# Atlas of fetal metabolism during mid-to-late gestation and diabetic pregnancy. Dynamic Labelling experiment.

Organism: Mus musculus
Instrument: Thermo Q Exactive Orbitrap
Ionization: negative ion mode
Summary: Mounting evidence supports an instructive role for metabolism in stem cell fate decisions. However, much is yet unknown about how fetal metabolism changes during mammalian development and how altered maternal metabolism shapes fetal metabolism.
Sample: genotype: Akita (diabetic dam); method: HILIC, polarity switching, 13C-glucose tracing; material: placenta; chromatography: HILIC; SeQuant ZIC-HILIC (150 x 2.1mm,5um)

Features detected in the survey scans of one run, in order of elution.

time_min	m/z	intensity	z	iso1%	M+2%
9.20	92.0239	1.4e4	-	-	-
9.20	130.0857	1.3e4	-	-	-
9.26	198.9997	1.1e5	-	-	-
9.26	329.0199	9.7e4	-	-	-
9.26	138.9786	4.5e4	-	-	-
9.26	414.9750	3.4e4	-	-	-
9.26	212.9533	3.4e4	-	-	-
9.26	160.9605	3.3e4	-	-	-
9.26	564.0605	1.9e4	-	-	-
9.26	307.9939	1.8e4	-	-	-
9.26	357.1054	1.8e4	-	-	-
9.26	411.0877	1.5e4	-	-	-
9.26	166.0599	1.4e4	-	-	-
9.31	323.0271	1.2e5	-	-	-
9.31	549.9500	9.5e4	-	-	-
9.31	424.9751	8.6e4	-	-	-
9.31	625.9453	4.0e4	-	-	-
9.31	647.9267	3.6e4	-	-	-
9.31	571.9313	3.2e4	-	-	-
9.31	669.9087	2.7e4	-	-	-
9.31	158.9234	2.4e4	-	-	-
9.31	298.0224	1.9e4	-	-	-
9.31	201.9848	1.3e4	-	-	-
9.37	224.9144	1.1e5	-	-	-
9.37	307.1498	9.6e4	-	-	-
9.37	308.9771	6.9e4	-	-	-
9.37	210.9999	5.7e4	-	-	-
9.37	661.0709	5.2e4	-	-	-
9.37	446.9569	3.9e4	-	-	-
9.37	187.1073	3.8e4	-	-	-
9.37	934.2672	2.5e4	-	-	-
9.37	312.9127	1.9e4	-	-	-
9.37	240.8883	1.4e4	-	-	-
9.37	347.9860	1.1e4	-	-	-
9.37	166.9558	1.1e4	-	-	-
9.43	190.0342	1.7e5	-	-	-
9.43	73.9135	1.4e5	-	-	-
9.43	317.0975	9.4e4	-	-	-
9.43	73.9124	3.9e4	-	-	-
9.43	293.9808	3.7e4	-	-	-
